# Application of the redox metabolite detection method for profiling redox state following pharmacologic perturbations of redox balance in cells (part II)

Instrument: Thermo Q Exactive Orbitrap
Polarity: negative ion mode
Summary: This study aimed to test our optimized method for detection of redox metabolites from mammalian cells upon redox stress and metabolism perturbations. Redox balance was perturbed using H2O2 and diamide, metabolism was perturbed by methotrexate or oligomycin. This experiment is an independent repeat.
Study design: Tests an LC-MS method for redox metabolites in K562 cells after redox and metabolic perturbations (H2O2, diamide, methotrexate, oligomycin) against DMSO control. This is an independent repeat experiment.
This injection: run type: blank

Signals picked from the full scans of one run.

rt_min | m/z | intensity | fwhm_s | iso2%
0.48 | 439.273 | 2.3e4 | 3 | -
0.48 | 310.157 | 2.2e4 | 3 | -
0.48 | 492.873 | 2.2e4 | 3 | -
0.50 | 177.056 | 3.9e4 | 21 | -
0.50 | 311.188 | 3.6e4 | 6 | -
0.50 | 455.321 | 3.6e4 | 4 | -
0.50 | 311.223 | 3.6e4 | 9 | -
0.50 | 485.157 | 3.4e4 | 9 | -
0.50 | 267.197 | 3.3e4 | 3 | -
0.50 | 243.124 | 3.1e4 | 12 | -
0.50 | 323.190 | 2.9e4 | 4 | -
0.50 | 257.176 | 2.5e4 | 3 | -
0.50 | 367.359 | 2.5e4 | 3 | -
0.50 | 397.971 | 2.4e4 | 6 | -
0.50 | 483.948 | 2.3e4 | 6 | -
0.50 | 252.169 | 2.3e4 | 6 | -
0.50 | 257.140 | 2.2e4 | 4 | -
0.50 | 329.197 | 2.2e4 | 3 | -
0.52 | 271.155 | 2.5e4 | 10 | -
0.53 | 559.904 | 3.9e4 | 16 | -
0.53 | 273.917 | 3.8e4 | 7 | -
0.53 | 241.056 | 3.7e4 | 5 | -
0.53 | 379.066 | 3.5e4 | 6 | -
0.53 | 427.219 | 3.2e4 | 7 | -
0.53 | 311.134 | 3.1e4 | 6 | -
0.53 | 357.864 | 2.7e4 | 4 | -
0.53 | 260.129 | 2.6e4 | 4 | -
0.53 | 237.134 | 2.6e4 | 6 | -
0.53 | 553.087 | 2.4e4 | 7 | -
0.53 | 241.108 | 2.2e4 | 4 | -
0.53 | 263.165 | 2.2e4 | 3 | -
0.55 | 251.114 | 2.5e4 | 12 | -
0.55 | 159.030 | 3.9e4 | 6 | -
0.55 | 109.029 | 3.9e4 | 10 | -
0.55 | 158.935 | 3.6e4 | 9 | -
0.55 | 169.051 | 3.3e4 | 6 | -
0.55 | 227.093 | 3.1e4 | 7 | -
0.55 | 264.899 | 3.0e4 | 12 | -
0.55 | 389.077 | 2.9e4 | 12 | -
0.55 | 213.113 | 2.6e4 | 6 | -
0.55 | 338.188 | 2.6e4 | 4 | -
0.55 | 281.257 | 2.6e4 | 4 | -
0.55 | 522.323 | 2.3e4 | 4 | -
0.55 | 283.257 | 2.2e4 | 3 | -
0.55 | 224.028 | 2.2e4 | 3 | -
0.55 | 324.989 | 2.1e4 | 4 | -
0.58 | 201.186 | 3.2e4 | 12 | -
0.58 | 221.150 | 2.9e4 | 7 | -
0.58 | 492.871 | 2.7e4 | 4 | -
0.58 | 403.084 | 2.6e4 | 15 | -
0.58 | 575.021 | 2.6e4 | 4 | -
0.58 | 267.152 | 2.6e4 | 4 | -
0.58 | 281.161 | 2.5e4 | 3 | -
0.58 | 379.883 | 2.5e4 | 3 | -
0.58 | 224.138 | 2.4e4 | 10 | -
0.58 | 370.863 | 2.1e4 | 3 | -
0.58 | 255.197 | 2.0e4 | 6 | -
0.58 | 426.286 | 2.0e4 | 6 | -
0.58 | 225.113 | 2.0e4 | 4 | -
0.58 | 300.153 | 2.0e4 | 3 | -
0.58 | 469.055 | 1.9e4 | 4 | -
0.60 | 270.101 | 3.7e4 | 4 | -
0.60 | 156.111 | 3.6e4 | 13 | -
0.60 | 339.094 | 3.4e4 | 10 | -
0.60 | 257.038 | 3.0e4 | 4 | -
0.60 | 283.192 | 3.0e4 | 7 | -
0.60 | 154.015 | 2.9e4 | 7 | -
0.60 | 236.079 | 2.9e4 | 6 | -
0.60 | 262.096 | 2.8e4 | 3 | -
0.60 | 257.176 | 2.5e4 | 4 | -
0.60 | 423.235 | 2.4e4 | 4 | -
0.60 | 251.129 | 2.3e4 | 6 | -
0.60 | 490.303 | 2.2e4 | 3 | -
0.62 | 262.153 | 3.9e4 | 36 | -
0.62 | 239.165 | 2.3e4 | 10 | -
0.63 | 125.024 | 3.6e4 | 10 | -
0.63 | 205.087 | 3.5e4 | 6 | -
0.63 | 163.113 | 3.3e4 | 10 | -
0.63 | 237.150 | 3.2e4 | 10 | -
0.63 | 338.210 | 3.1e4 | 9 | -
0.63 | 96.985 | 2.7e4 | 7 | -
0.63 | 447.968 | 2.5e4 | 4 | -
0.63 | 396.155 | 2.5e4 | 6 | -
0.63 | 394.852 | 2.4e4 | 4 | -
0.63 | 286.891 | 2.4e4 | 3 | -
0.63 | 338.188 | 2.4e4 | 3 | -
0.63 | 483.352 | 2.3e4 | 4 | -
0.63 | 551.128 | 2.3e4 | 4 | -
0.63 | 256.927 | 2.1e4 | 6 | -
0.65 | 239.202 | 2.8e4 | 6 | -
0.65 | 215.093 | 3.9e4 | 6 | -
0.65 | 231.124 | 3.8e4 | 24 | -
0.65 | 485.157 | 3.3e4 | 7 | -
0.65 | 432.817 | 3.2e4 | 4 | -
0.65 | 332.676 | 2.8e4 | 6 | -
0.65 | 369.302 | 2.3e4 | 6 | -
0.65 | 297.280 | 2.2e4 | 4 | -
0.65 | 221.150 | 2.2e4 | 4 | -
0.65 | 328.193 | 2.1e4 | 4 | -
0.65 | 407.055 | 2.0e4 | 6 | -
0.65 | 267.197 | 1.9e4 | 6 | -
0.67 | 257.240 | 3.4e4 | 6 | -
0.68 | 325.204 | 3.8e4 | 4 | -
0.68 | 424.983 | 3.6e4 | 6 | -
0.68 | 72.993 | 3.5e4 | 7 | -
0.68 | 559.904 | 3.4e4 | 4 | -
0.68 | 234.064 | 3.1e4 | 9 | -
0.68 | 346.901 | 2.8e4 | 3 | -
0.68 | 325.149 | 2.6e4 | 4 | -
0.68 | 295.207 | 2.5e4 | 6 | -
0.68 | 342.285 | 2.4e4 | 4 | -
0.68 | 247.119 | 2.3e4 | 6 | -
0.68 | 281.161 | 2.1e4 | 4 | -
0.68 | 301.166 | 2.1e4 | 3 | -
0.68 | 243.197 | 2.0e4 | 9 | -
0.70 | 275.150 | 2.6e4 | 6 | -
0.70 | 299.027 | 3.9e4 | 24 | -
0.70 | 254.221 | 3.7e4 | 9 | -
0.70 | 313.202 | 3.3e4 | 4 | -
0.70 | 366.845 | 3.1e4 | 13 | -
0.70 | 269.122 | 3.1e4 | 9 | -
0.70 | 353.180 | 3.0e4 | 4 | -
0.70 | 285.127 | 2.8e4 | 9 | -
0.70 | 241.181 | 2.8e4 | 6 | -
0.70 | 327.985 | 2.6e4 | 6 | -
0.70 | 322.178 | 2.6e4 | 3 | -
0.70 | 298.247 | 2.6e4 | 7 | -
0.70 | 234.150 | 2.5e4 | 4 | -
0.70 | 373.046 | 2.5e4 | 6 | -
0.70 | 281.176 | 2.4e4 | 10 | -
0.70 | 445.164 | 2.4e4 | 4 | -
0.70 | 285.171 | 2.4e4 | 4 | -
0.70 | 236.079 | 2.4e4 | 4 | -
0.70 | 529.305 | 2.3e4 | 15 | -
0.70 | 283.155 | 2.3e4 | 6 | -
0.70 | 569.336 | 2.3e4 | 3 | -
0.70 | 251.096 | 2.3e4 | 6 | -
0.70 | 237.134 | 2.2e4 | 4 | -
0.72 | 243.124 | 2.7e4 | 25 | -
0.73 | 267.160 | 3.7e4 | 24 | -
0.73 | 222.915 | 3.6e4 | 4 | -
0.73 | 393.958 | 3.6e4 | 4 | -
0.73 | 285.271 | 3.1e4 | 9 | -
0.73 | 262.145 | 3.0e4 | 9 | -
0.73 | 240.144 | 3.0e4 | 10 | -
0.73 | 236.105 | 2.7e4 | 4 | -
0.73 | 381.248 | 2.7e4 | 4 | -
0.73 | 231.176 | 2.7e4 | 7 | -
0.73 | 253.093 | 2.6e4 | 9 | -
0.73 | 311.223 | 2.6e4 | 10 | -
0.73 | 281.257 | 2.3e4 | 4 | -
0.73 | 367.359 | 2.3e4 | 4 | -
0.73 | 432.954 | 2.1e4 | 3 | -
0.73 | 433.951 | 1.9e4 | 7 | -
0.75 | 155.035 | 3.3e4 | 7 | -
0.75 | 241.057 | 3.0e4 | 6 | -
0.75 | 431.229 | 2.5e4 | 4 | -
0.75 | 283.256 | 2.4e4 | 6 | -
0.75 | 221.150 | 2.4e4 | 10 | -
0.75 | 239.166 | 2.3e4 | 4 | -
0.75 | 397.344 | 2.2e4 | 7 | -
0.75 | 589.913 | 2.2e4 | 3 | -
0.75 | 255.197 | 1.9e4 | 4 | -
0.78 | 305.141 | 3.5e4 | 3 | -
0.78 | 229.108 | 3.4e4 | 12 | -
0.78 | 351.222 | 3.4e4 | 13 | -
0.78 | 255.124 | 3.2e4 | 3 | -
0.78 | 243.160 | 3.1e4 | 15 | -
0.78 | 323.524 | 2.9e4 | 4 | -
0.78 | 246.904 | 2.4e4 | 4 | -
0.78 | 389.078 | 2.3e4 | 4 | -
0.80 | 227.093 | 3.3e4 | 9 | -
0.80 | 353.180 | 2.7e4 | 6 | -
0.80 | 241.108 | 2.6e4 | 13 | -
0.80 | 251.129 | 2.5e4 | 6 | -
0.80 | 240.059 | 2.4e4 | 3 | -
0.80 | 311.187 | 1.8e4 | 7 | -
0.80 | 522.323 | 1.8e4 | 4 | -
0.80 | 226.994 | 1.8e4 | 4 | -
0.80 | 370.864 | 1.8e4 | 7 | -
0.83 | 260.880 | 3.5e4 | 7 | -
0.83 | 199.061 | 3.3e4 | 6 | -
0.83 | 242.104 | 3.0e4 | 6 | -
0.83 | 149.010 | 2.7e4 | 6 | -
0.83 | 223.171 | 2.7e4 | 4 | -
0.83 | 237.150 | 2.5e4 | 6 | -
0.83 | 406.318 | 2.4e4 | 4 | -
0.83 | 429.323 | 2.1e4 | 6 | -
0.83 | 597.002 | 2.0e4 | 6 | -
0.83 | 356.191 | 1.8e4 | 4 | -
0.83 | 294.146 | 1.7e4 | 7 | -
0.83 | 332.676 | 1.7e4 | 3 | -
0.85 | 105.019 | 3.7e4 | 12 | -
0.85 | 72.993 | 3.7e4 | 17 | -
0.85 | 398.231 | 3.3e4 | 6 | -
0.85 | 299.044 | 3.0e4 | 6 | -
0.85 | 96.009 | 2.9e4 | 10 | -
0.85 | 244.986 | 2.7e4 | 10 | -
0.85 | 379.882 | 2.6e4 | 3 | -
0.85 | 330.871 | 2.4e4 | 6 | -
0.85 | 366.941 | 2.3e4 | 4 | -
0.85 | 229.936 | 2.2e4 | 9 | -
0.85 | 350.126 | 2.2e4 | 4 | -
0.85 | 339.328 | 2.1e4 | 4 | -
0.85 | 557.335 | 2.1e4 | 6 | -
0.85 | 328.879 | 2.0e4 | 3 | -
0.85 | 234.150 | 2.0e4 | 4 | -
0.88 | 128.997 | 3.7e4 | 6 | -
0.88 | 241.181 | 3.6e4 | 9 | -
0.88 | 111.009 | 3.6e4 | 35 | -
0.88 | 280.237 | 3.1e4 | 10 | -
0.88 | 262.145 | 3.1e4 | 4 | -
0.88 | 249.078 | 2.9e4 | 7 | -
0.88 | 257.140 | 2.6e4 | 7 | -
0.88 | 267.197 | 2.6e4 | 4 | -
0.88 | 260.129 | 2.5e4 | 24 | -
0.88 | 255.160 | 2.4e4 | 10 | -
0.88 | 396.146 | 2.3e4 | 4 | -
0.88 | 369.302 | 2.2e4 | 6 | -
0.88 | 286.891 | 2.1e4 | 3 | -
0.88 | 423.234 | 2.0e4 | 3 | -
0.90 | 311.296 | 2.4e4 | 19 | -
0.90 | 315.254 | 3.9e4 | 7 | -
0.90 | 180.990 | 3.5e4 | 9 | -
0.90 | 116.072 | 3.3e4 | 7 | -
0.90 | 424.982 | 3.2e4 | 4 | -
0.90 | 88.040 | 3.1e4 | 7 | -
0.90 | 226.994 | 3.1e4 | 6 | -
0.90 | 215.093 | 3.1e4 | 10 | -
0.90 | 243.197 | 3.0e4 | 6 | -
0.90 | 234.064 | 2.9e4 | 4 | -
0.90 | 241.057 | 2.7e4 | 4 | -
0.90 | 295.175 | 2.6e4 | 4 | -
0.90 | 311.187 | 2.6e4 | 3 | -
0.90 | 240.059 | 2.4e4 | 4 | -
0.90 | 338.188 | 2.2e4 | 3 | -
0.90 | 551.129 | 1.9e4 | 6 | -
0.92 | 381.247 | 2.4e4 | 10 | -
0.92 | 316.026 | 2.4e4 | 7 | -
0.93 | 116.035 | 3.4e4 | 8 | -
0.93 | 229.108 | 3.1e4 | 6 | -
0.93 | 205.087 | 3.0e4 | 8 | -
0.93 | 271.155 | 2.6e4 | 4 | -
0.93 | 237.150 | 2.5e4 | 6 | -
0.93 | 397.333 | 2.5e4 | 4 | -
0.93 | 223.171 | 2.4e4 | 4 | -
0.93 | 277.217 | 2.4e4 | 4 | -
0.93 | 410.161 | 2.4e4 | 6 | -
0.93 | 239.165 | 2.3e4 | 18 | -
0.93 | 315.057 | 2.3e4 | 4 | -
0.93 | 283.192 | 2.3e4 | 3 | -
0.93 | 271.192 | 2.1e4 | 4 | -
0.93 | 536.268 | 2.1e4 | 7 | -
0.93 | 267.153 | 2.0e4 | 4 | -
0.93 | 501.132 | 2.0e4 | 6 | -
0.93 | 407.056 | 2.0e4 | 9 | -
0.93 | 445.165 | 2.0e4 | 6 | -
0.93 | 355.197 | 1.9e4 | 6 | -
0.95 | 205.833 | 3.3e4 | 7 | -
0.95 | 177.056 | 3.3e4 | 9 | -
0.95 | 195.139 | 2.9e4 | 6 | -
0.95 | 433.950 | 2.8e4 | 4 | -
0.95 | 179.035 | 2.7e4 | 13 | -
0.95 | 255.197 | 2.4e4 | 4 | -
0.95 | 237.134 | 2.4e4 | 9 | -
0.95 | 330.871 | 2.2e4 | 4 | -
0.95 | 239.093 | 2.1e4 | 4 | -
0.95 | 490.302 | 2.0e4 | 4 | -
0.95 | 323.524 | 2.0e4 | 6 | -
0.95 | 243.087 | 1.9e4 | 3 | -
0.95 | 285.271 | 1.9e4 | 4 | -
0.95 | 316.141 | 1.7e4 | 4 | -
0.98 | 280.207 | 3.6e4 | 9 | -
0.98 | 139.040 | 3.6e4 | 6 | -
0.98 | 132.030 | 2.9e4 | 6 | -
0.98 | 231.124 | 2.6e4 | 8 | -
0.98 | 236.105 | 2.5e4 | 4 | -
0.98 | 256.927 | 2.4e4 | 3 | -
0.98 | 293.195 | 2.2e4 | 4 | -
0.98 | 257.038 | 2.1e4 | 6 | -
0.98 | 562.800 | 2.1e4 | 4 | -
0.98 | 403.265 | 2.1e4 | 4 | -
0.98 | 236.079 | 1.9e4 | 4 | -
0.98 | 445.318 | 1.9e4 | 4 | -
0.98 | 643.080 | 1.8e4 | 10 | -
1.00 | 83.050 | 3.5e4 | 12 | -
1.00 | 277.145 | 3.5e4 | 12 | -
1.00 | 227.093 | 2.7e4 | 7 | -
1.00 | 257.140 | 2.4e4 | 5 | -
1.00 | 111.020 | 2.3e4 | 7 | -
1.00 | 435.144 | 2.2e4 | 10 | -
1.00 | 225.113 | 2.1e4 | 4 | -
1.00 | 455.322 | 1.8e4 | 6 | -
1.02 | 329.234 | 3.1e4 | 12 | -
1.02 | 524.976 | 2.0e4 | 7 | -
1.04 | 326.852 | 3.7e4 | 10 | -
1.04 | 313.910 | 3.3e4 | 21 | -
1.04 | 285.207 | 3.1e4 | 6 | -
1.04 | 170.083 | 3.0e4 | 10 | -
1.04 | 262.145 | 2.8e4 | 10 | -
1.04 | 247.119 | 2.8e4 | 6 | -
1.04 | 192.103 | 2.7e4 | 8 | -
1.04 | 364.095 | 2.7e4 | 6 | -
1.04 | 207.945 | 2.6e4 | 11 | -
1.04 | 241.108 | 2.6e4 | 8 | -
1.04 | 332.676 | 2.4e4 | 6 | -
1.04 | 424.983 | 2.4e4 | 12 | -
1.04 | 305.140 | 2.3e4 | 6 | -
1.04 | 228.926 | 2.3e4 | 4 | -
1.04 | 377.087 | 2.2e4 | 6 | -
1.04 | 263.165 | 2.2e4 | 6 | -
1.04 | 324.173 | 2.0e4 | 5 | -
1.04 | 269.122 | 2.0e4 | 10 | -
1.04 | 250.026 | 1.9e4 | 7 | -
1.04 | 295.207 | 1.9e4 | 6 | -
1.04 | 267.197 | 1.9e4 | 6 | -
1.07 | 257.038 | 2.1e4 | 7 | -
1.11 | 432.817 | 3.0e4 | 12 | -
1.11 | 149.025 | 2.9e4 | 24 | -
1.11 | 237.150 | 2.6e4 | 7 | -
1.11 | 255.124 | 2.5e4 | 7 | -
1.11 | 249.078 | 2.4e4 | 7 | -
1.11 | 251.129 | 2.3e4 | 7 | -
1.11 | 226.109 | 2.1e4 | 7 | -
1.11 | 309.280 | 2.0e4 | 7 | -
1.11 | 341.271 | 1.8e4 | 9 | -
1.11 | 281.176 | 1.8e4 | 7 | -
1.11 | 355.866 | 1.8e4 | 9 | -
1.11 | 224.166 | 1.7e4 | 4 | -
1.15 | 221.082 | 3.9e4 | 10 | -
1.15 | 239.202 | 3.1e4 | 26 | -
1.15 | 170.102 | 3.1e4 | 20 | -
1.15 | 110.025 | 3.0e4 | 22 | -
1.15 | 227.093 | 2.9e4 | 9 | -
1.15 | 485.279 | 2.8e4 | 17 | -
1.15 | 330.871 | 2.8e4 | 7 | -
1.15 | 311.296 | 2.7e4 | 7 | -
1.15 | 299.044 | 2.5e4 | 9 | -
1.15 | 305.212 | 2.3e4 | 11 | -
1.15 | 373.064 | 2.3e4 | 11 | -
1.15 | 99.082 | 2.2e4 | 11 | -
1.15 | 155.035 | 2.1e4 | 9 | -
1.15 | 387.186 | 1.9e4 | 7 | -
1.15 | 225.113 | 1.9e4 | 7 | -
1.15 | 492.872 | 1.9e4 | 7 | -
1.15 | 224.028 | 1.8e4 | 9 | -
1.15 | 253.093 | 1.8e4 | 7 | -
1.15 | 221.150 | 1.8e4 | 9 | -
1.15 | 256.927 | 1.8e4 | 9 | -
1.15 | 628.773 | 1.8e4 | 13 | -
1.15 | 286.891 | 1.7e4 | 12 | -
1.18 | 203.835 | 3.6e4 | 9 | -
1.18 | 227.165 | 3.5e4 | 9 | -
1.18 | 185.028 | 3.2e4 | 17 | -
1.18 | 283.192 | 3.1e4 | 9 | -
1.18 | 226.994 | 2.9e4 | 13 | -
1.18 | 240.144 | 2.9e4 | 11 | -
1.18 | 234.150 | 2.8e4 | 13 | -
1.18 | 327.165 | 2.7e4 | 15 | -
1.18 | 309.102 | 2.6e4 | 22 | -
1.18 | 299.159 | 2.2e4 | 7 | -
1.18 | 364.095 | 2.2e4 | 9 | -
1.18 | 295.207 | 2.2e4 | 7 | -
1.18 | 381.136 | 2.2e4 | 7 | -
1.18 | 398.231 | 2.1e4 | 7 | -
1.18 | 394.852 | 2.1e4 | 7 | -
1.18 | 229.936 | 2.0e4 | 9 | -
1.18 | 316.141 | 1.8e4 | 13 | -
1.22 | 205.833 | 3.3e4 | 15 | -
1.22 | 241.108 | 3.1e4 | 7 | -
1.22 | 241.181 | 2.7e4 | 13 | -
1.22 | 116.929 | 2.7e4 | 11 | -
1.22 | 285.127 | 2.7e4 | 9 | -
1.22 | 298.247 | 2.4e4 | 13 | -
1.22 | 433.950 | 2.3e4 | 13 | -
1.22 | 283.257 | 2.2e4 | 7 | -
1.22 | 354.219 | 2.1e4 | 9 | -
1.22 | 270.102 | 2.1e4 | 7 | -
1.22 | 257.038 | 2.0e4 | 7 | -
1.22 | 472.808 | 1.8e4 | 7 | -
1.22 | 241.057 | 1.7e4 | 7 | -
1.24 | 249.078 | 2.1e4 | 9 | -
1.26 | 96.989 | 3.5e4 | 13 | -
1.26 | 337.331 | 3.4e4 | 11 | -
1.26 | 231.176 | 3.2e4 | 9 | -
1.26 | 116.043 | 3.2e4 | 9 | -
1.26 | 237.150 | 2.8e4 | 7 | -
1.26 | 267.161 | 2.7e4 | 15 | -
1.26 | 432.816 | 2.6e4 | 13 | -
1.26 | 522.322 | 2.5e4 | 11 | -
1.26 | 292.966 | 2.3e4 | 22 | -
1.26 | 366.941 | 2.3e4 | 11 | -
1.26 | 432.034 | 2.0e4 | 7 | -
1.26 | 315.182 | 1.7e4 | 4 | -
1.26 | 423.235 | 1.7e4 | 9 | -
1.29 | 227.196 | 2.2e4 | 4 | -
1.29 | 166.015 | 2.0e4 | 9 | -
1.29 | 435.025 | 1.9e4 | 11 | -
1.29 | 269.122 | 1.7e4 | 7 | -
1.31 | 397.199 | 1.8e4 | 9 | -
